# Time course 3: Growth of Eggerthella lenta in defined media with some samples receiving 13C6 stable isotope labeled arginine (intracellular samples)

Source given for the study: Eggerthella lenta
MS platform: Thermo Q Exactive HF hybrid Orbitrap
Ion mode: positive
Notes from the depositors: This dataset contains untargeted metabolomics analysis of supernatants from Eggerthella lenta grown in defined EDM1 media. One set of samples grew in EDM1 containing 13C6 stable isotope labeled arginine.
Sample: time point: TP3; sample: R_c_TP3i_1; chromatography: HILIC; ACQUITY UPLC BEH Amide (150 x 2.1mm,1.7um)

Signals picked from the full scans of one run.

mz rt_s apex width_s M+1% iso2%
214.0637 219 1.3e5 4 - -
196.1892 219 6.2e4 13 - -
182.9396 219 5.2e4 14 - -
253.1915 219 9.8e4 8 - -
89.1155 219 3.9e4 9 - -
400.8220 219 3.7e4 29 - -
215.1512 219 3.5e4 11 - -
464.7231 220 4.7e4 21 - -
99.9692 220 3.8e4 11 - -
214.0298 220 2.5e5 11 - -
214.0499 221 7.1e4 10 - -
214.0595 221 7.1e4 7 - -
214.1471 222 2.8e5 26 - -
214.1191 222 1.2e5 14 - -
197.1677 222 9.5e4 22 - -
74.1080 222 6.7e4 7 - -
99.9690 222 6.0e4 4 - -
214.1258 222 5.0e4 13 - -
196.2188 223 6.3e4 12 - -
182.9695 223 5.3e4 25 - -
147.9776 223 3.6e4 19 - -
482.4057 223 3.6e4 6 - -
80.0496 224 3.9e4 36 - -
96.9610 224 1.2e5 6 - -
214.1224 224 6.9e4 11 - -
320.8840 224 4.5e4 9 - -
214.2112 224 4.1e4 5 - -
213.8683 224 3.9e4 7 - -
155.1544 224 3.6e4 14 - -
214.1089 224 2.7e5 5 - -
144.9887 224 6.4e4 7 - -
165.1389 224 4.6e4 9 - -
214.1293 225 4.8e4 5 - -
121.0649 225 3.8e4 16 - -
92.0370 226 4.1e5 7 - -
198.1769 226 2.7e5 15 - -
214.1508 226 1.5e5 5 - -
371.3159 226 4.8e4 32 - -
77.9989 226 4.6e4 24 - -
231.9905 226 4.4e4 7 - -
462.1468 226 3.9e4 21 - -
268.1395 226 3.7e4 5 - -
197.1681 226 1.0e5 30 - -
196.1206 226 6.7e4 12 - -
459.8350 226 6.2e4 7 - -
141.9279 226 5.2e4 16 - -
166.1229 226 4.8e4 12 - -
99.0136 226 4.6e4 6 - -
213.9801 227 2.7e5 7 - -
192.1019 227 2.1e5 209 - -
141.9525 227 1.9e5 14 - -
359.9103 227 1.3e5 7 - -
255.0062 227 1.1e5 8 - -
119.1199 227 3.6e4 8 - -
184.9895 228 8.4e4 13 - -
234.1151 228 4.8e4 3 - -
258.8861 228 4.8e4 12 - -
198.1768 229 3.0e5 3 - -
112.1122 229 8.9e4 99 - -
338.3420 229 6.3e4 53 - -
165.1138 229 3.9e4 15 - -
154.1228 229 3.8e4 19 - -
87.0041 230 5.0e4 27 - -
273.2536 230 4.5e4 19 - -
124.0395 230 4.5e4 12 - -
143.1544 230 3.9e4 18 - -
214.1444 231 2.1e5 4 - -
196.1803 231 2.1e5 29 - -
74.0989 231 1.7e5 9 - -
331.9154 231 1.2e5 34 - -
215.1050 231 1.0e5 4 - -
144.9888 231 7.8e4 5 - -
196.1448 231 4.7e4 3 - -
187.9814 231 4.6e4 6 - -
187.0168 231 4.5e4 4 - -
96.9611 232 1.0e5 9 - -
243.2075 232 1.0e5 8 - -
214.1225 232 6.2e4 3 - -
536.1656 232 3.8e4 15 - -
213.2131 232 1.5e5 7 - -
214.9717 232 1.5e5 5 - -
214.0330 233 2.8e5 9 14 -
182.1538 233 3.9e4 43 - -
213.2072 233 8.7e4 9 - -
214.9775 233 7.7e4 6 - -
214.1318 233 6.5e4 4 - -
74.1015 233 3.9e4 5 - -
77.0389 234 5.6e5 4 - -
198.1599 234 4.6e4 11 - -
114.9352 234 3.8e4 9 - -
99.0917 234 3.7e4 20 - -
198.1769 235 2.6e5 8 - -
214.0288 235 1.8e5 2 - -
142.0039 235 1.5e5 6 - -
182.9777 235 1.2e5 4 - -
196.1558 235 9.4e4 20 - -
196.1864 235 4.9e4 5 - -
196.1515 235 4.9e4 6 - -
184.1336 235 4.8e4 55 - -
183.0303 235 4.8e4 22 - -
99.9693 235 4.7e4 8 - -
200.0745 235 4.6e4 36 - -
215.1512 235 4.0e4 7 - -
196.1592 235 2.2e5 50 - -
141.9895 235 6.1e4 16 - -
159.1493 235 3.9e4 16 - -
117.1104 235 3.8e4 27 - -
97.9652 235 3.7e4 5 - -
233.1219 236 5.8e4 15 - -
106.0499 236 4.0e4 17 - -
536.1654 237 4.0e4 2 - -
246.2427 237 3.7e4 8 - -
92.0370 238 4.0e5 21 - -
214.2039 238 4.6e4 12 - -
198.1768 239 2.4e5 4 - -
99.0137 239 4.9e4 5 - -
223.0542 239 4.3e4 13 - -
165.1137 239 3.8e4 12 - -
198.1961 241 8.0e4 12 - -
144.9886 241 6.6e4 29 - -
442.2896 241 6.2e4 9 - -
144.9625 241 3.8e4 12 - -
241.2281 241 3.6e4 10 - -
304.2845 241 3.6e4 10 - -
215.1050 242 9.1e4 4 - -
214.0601 242 8.6e4 4 - -
214.1225 242 8.3e4 8 - -
214.1272 242 5.9e4 8 - -
320.2796 242 4.9e4 30 - -
313.9289 242 4.7e4 28 - -
193.1055 242 4.7e4 16 - -
227.2196 242 4.0e4 14 - -
196.1447 242 3.7e4 7 - -
138.9922 242 3.7e4 3 - -
198.1342 242 3.6e4 58 - -
214.0307 242 2.6e5 5 - -
142.0039 242 1.6e5 5 - -
200.1917 242 1.1e5 49 - -
196.1526 242 7.1e4 5 - -
196.1177 242 6.8e4 6 - -
141.9270 242 6.5e4 15 - -
182.9386 242 4.7e4 7 - -
146.0965 242 4.2e4 23 - -
436.8192 242 4.2e4 21 - -
135.1018 242 3.8e4 18 - -
60.0575 242 3.7e4 10 - -
99.9692 243 5.3e4 6 - -
141.9287 243 4.5e4 7 - -
214.0488 243 4.0e4 3 - -
228.0081 243 3.7e4 6 - -
441.7883 243 1.0e5 15 - -
162.0584 243 8.8e4 24 - -
190.1435 243 8.1e4 7 - -
99.0134 243 6.3e4 5 - -
449.8145 243 5.9e4 62 - -
273.2535 243 5.2e4 3 - -
462.1468 243 4.2e4 12 - -
336.3113 243 4.1e4 47 - -
278.1857 244 6.6e4 6 - -
394.3526 244 4.9e4 38 - -
77.0389 245 6.2e5 19 - -
166.0978 245 1.5e5 120 - -
494.8124 245 4.1e4 22 - -
213.9746 245 3.9e4 5 - -
182.9757 246 1.7e5 22 - -
214.1157 246 1.4e5 15 - -
221.9939 246 3.7e4 3 - -
214.0705 246 3.1e5 5 - -
214.9768 246 8.2e4 8 - -
213.2078 246 7.8e4 6 - -
182.9695 246 5.7e4 6 - -
99.0136 246 4.8e4 5 - -
144.1021 247 5.0e5 256 - -
198.1768 247 3.0e5 11 - -
196.1614 248 2.2e5 31 - -
119.9752 248 3.8e4 11 - -
64.0160 248 3.7e4 3 - -
214.1088 249 3.9e5 6 - -
214.0334 249 2.7e5 7 15 -
214.0670 249 2.3e5 6 - -
196.1873 249 7.1e4 13 - -
108.5176 249 5.8e4 11 - -
196.1488 249 5.1e4 5 - -
241.2280 249 4.7e4 7 - -
197.1686 249 7.4e4 5 - -
231.1302 249 6.0e4 5 - -
178.0354 249 4.8e4 44 - -
206.0668 249 3.8e4 23 - -
449.8143 250 5.0e4 11 - -
258.8859 250 4.3e4 14 - -
223.0543 250 3.9e4 9 - -
144.9626 250 3.8e4 8 - -
224.9885 250 7.2e4 18 - -
260.2588 250 5.6e4 22 - -
246.2427 250 5.0e4 9 - -
239.1756 251 4.6e5 7 16 -
141.9531 251 2.2e5 21 - -
141.9522 251 2.0e5 16 - -
197.0013 251 5.7e4 21 - -
184.1812 251 4.4e4 7 - -
385.1243 251 4.2e4 21 - -
100.0393 251 3.7e4 33 - -
105.0699 251 3.7e4 24 - -
140.9667 252 5.6e4 32 - -
176.9598 252 4.7e4 26 - -
147.0766 252 4.6e4 3 - -
218.0910 252 4.6e4 6 - -
436.8189 252 4.5e4 9 - -
432.8220 252 4.2e4 4 - -
193.1696 252 3.9e4 11 - -
198.1598 252 3.7e4 4 - -
214.1450 252 2.5e5 6 - -
197.1676 252 9.8e4 13 - -
464.7233 252 3.8e4 12 - -
214.1309 253 5.5e4 25 - -
60.0575 253 5.4e4 5 - -
245.1141 253 4.3e4 17 - -
210.1846 253 4.2e4 6 - -
196.1188 253 7.4e4 24 - -
182.9978 253 7.0e4 41 - -
99.9691 253 5.7e4 6 - -
89.1073 253 3.7e4 9 - -
139.9924 253 3.6e4 8 - -
333.2010 254 5.2e4 17 - -
139.9600 254 3.6e4 7 - -
69.0448 255 4.6e5 4 - -
214.9767 255 7.7e4 4 - -
196.1798 256 2.0e5 22 - -
115.9642 256 9.7e4 55 - -
198.1960 256 8.4e4 11 - -
144.9884 256 6.3e4 31 - -
158.0347 256 4.7e4 3 - -
99.9691 256 4.7e4 9 - -
99.0136 256 3.8e4 3 - -
214.0348 257 2.3e5 6 - -
74.0852 257 7.5e4 6 - -
233.1218 257 4.6e4 19 - -
196.1513 257 6.6e4 5 - -
212.1649 257 3.7e4 3 - -
80.0496 257 3.6e4 24 - -
193.1696 257 3.6e4 15 - -
214.1490 257 2.6e5 17 - -
182.9759 257 2.2e5 10 - -
183.9850 257 1.3e5 9 - -
110.5218 257 4.9e4 48 - -
115.0948 257 4.0e4 15 - -
77.0389 258 5.3e5 5 - -
130.0864 258 3.5e5 9 - -
214.0294 258 1.9e5 3 - -
438.3791 258 4.6e4 24 - -
99.0138 258 4.6e4 6 - -
165.1138 258 3.8e4 22 - -
133.1055 259 1.6e5 127 - -
214.0638 259 1.2e5 20 - -
182.9394 259 7.0e4 24 - -
136.0217 259 5.8e4 29 - -
194.1181 259 5.3e4 17 - -
214.1262 259 9.0e4 7 - -
300.2020 259 4.9e4 32 - -
227.2196 260 3.6e4 16 - -
197.1674 261 8.7e4 7 - -
60.0576 261 6.9e4 10 - -
214.2048 261 4.8e4 14 - -
214.2110 261 4.6e4 11 - -
100.0393 261 4.2e4 9 - -
125.0905 262 6.5e4 26 - -
140.9668 262 6.3e4 9 - -
228.2323 262 5.9e4 101 - -
152.0707 262 5.7e4 10 - -
215.1050 262 1.1e5 7 - -
214.9766 262 8.1e4 5 - -
213.2074 262 7.1e4 9 - -
139.0754 262 5.3e4 6 - -
198.1236 262 4.3e4 7 - -
188.1289 262 3.7e4 3 - -
77.0390 263 5.8e5 20 - -
74.0942 263 1.6e5 4 - -
237.2324 263 1.0e5 15 - -
97.9651 263 6.0e4 14 - -
219.0482 263 4.8e4 40 - -
536.1653 263 3.7e4 4 - -
536.7280 263 3.7e4 4 - -
214.1122 263 2.2e5 5 - -
214.0571 263 7.8e4 8 - -
177.9800 263 5.2e4 40 - -
119.9752 263 3.7e4 23 - -
104.1071 264 1.2e5 6 - -
89.9400 264 1.2e5 54 - -
184.5398 264 3.7e4 9 - -
344.2280 264 3.7e4 10 - -
433.8195 264 2.7e5 59 - -
182.9759 264 2.3e5 54 - -
435.8200 264 7.0e4 30 - -
214.0533 264 5.7e4 7 - -
233.1219 264 5.3e4 14 - -
99.9691 264 4.2e4 4 - -
108.5176 264 4.0e4 13 - -
165.1025 265 1.1e5 6 - -
196.1522 265 6.8e4 11 - -
182.9688 265 6.2e4 11 - -
111.0554 266 9.0e4 51 - -
99.9691 266 5.2e4 2 - -
227.1754 266 5.1e4 11 - -
206.0668 266 4.1e4 5 - -
196.1451 266 3.8e4 8 - -
215.1049 267 1.1e5 3 - -
183.0328 267 5.2e4 15 - -
146.0966 267 4.6e4 7 - -
197.1677 267 8.7e4 19 - -
294.8618 267 4.2e4 5 - -
214.0610 268 9.4e4 4 - -
196.1209 268 6.9e4 10 - -
182.9697 268 6.6e4 15 - -
214.1228 268 6.5e4 5 - -
196.1878 268 6.1e4 21 - -
140.9667 268 6.0e4 7 - -
196.2225 268 5.2e4 5 - -
258.8860 268 5.2e4 44 - -
167.0896 268 4.4e4 16 - -
99.0918 268 4.2e4 10 - -
110.0602 268 3.7e4 16 - -
96.9610 268 1.6e5 36 - -
441.7885 268 1.5e5 7 59 -
184.9895 268 1.2e5 34 - -
116.1434 268 1.1e5 17 - -
217.0981 268 7.0e4 111 - -
94.0653 268 6.6e4 10 - -
139.9956 268 6.6e4 24 - -
197.9800 268 4.9e4 12 - -
161.9735 268 4.1e4 6 - -
215.0354 268 4.0e4 4 - -
186.9566 268 3.7e4 5 - -
169.1702 269 4.2e4 13 - -
538.7233 270 1.4e5 49 23 -
363.7898 270 4.2e4 31 - -
140.1266 270 3.7e4 11 - -
214.1156 270 1.4e5 11 - -
141.9891 270 1.0e5 18 - -
196.2201 270 7.7e4 68 - -
99.9689 270 4.5e4 6 - -
176.1439 270 4.2e4 5 - -
120.0557 271 7.5e4 7 - -
140.9668 271 7.4e4 12 - -
99.0136 271 5.7e4 6 - -
133.9271 271 5.2e4 21 - -
214.0673 271 1.9e5 10 - -
226.0903 271 1.2e5 8 - -
290.2690 271 5.4e4 12 - -
371.3158 271 3.7e4 3 - -
198.2362 271 3.6e4 12 - -
125.0711 272 3.0e5 129 - -
338.3419 272 4.8e4 8 - -
277.8603 272 5.0e4 87 - -
159.0267 272 4.8e4 74 - -
218.0912 272 4.7e4 31 - -
302.3054 272 4.0e4 6 - -
256.1762 272 3.8e4 9 - -
156.1384 272 3.5e4 6 - -
200.0744 273 5.8e4 14 - -
99.9691 273 3.9e4 6 - -
61.0399 274 3.8e5 123 - -
127.0867 274 1.0e5 19 - -
366.7982 274 6.9e4 47 - -
70.9419 274 6.5e4 43 - -
214.0448 274 5.8e4 6 - -
146.0966 274 4.1e4 4 - -
142.4356 274 3.8e4 8 - -
246.8623 274 5.5e5 60 - -
198.1769 274 2.8e5 21 - -
326.9203 274 2.7e5 59 - -
182.9777 274 2.1e5 18 - -
181.1701 274 7.1e4 23 - -
60.0576 274 6.8e4 10 - -
407.8235 274 6.1e4 18 - -
214.1269 274 5.4e4 5 - -
314.0145 274 4.7e4 10 - -
117.1104 274 3.7e4 20 - -
273.2537 274 3.7e4 15 - -
141.9535 275 2.5e5 10 - -
317.1896 275 1.5e5 16 33 -
214.9775 275 8.8e4 22 - -
213.2075 275 8.5e4 13 - -
111.9845 275 7.0e4 37 - -
130.1592 275 4.3e5 34 8 -
112.9559 275 2.1e5 74 - -
196.1797 275 1.9e5 25 - -
141.9272 275 9.1e4 36 - -
114.9671 275 8.2e4 55 - -
154.0864 275 7.0e4 6 - -
182.9381 275 6.7e4 11 - -
241.2280 275 5.6e4 38 - -
137.1075 275 4.9e4 8 - -
71.9722 275 3.9e4 15 - -
540.7241 275 3.6e4 4 - -
128.9509 276 3.0e5 62 - -
182.9949 276 2.4e5 79 - -
182.9409 276 7.4e4 15 - -
198.1946 276 7.1e4 20 - -
276.8971 276 6.9e4 53 - -
196.1180 276 6.8e4 11 - -
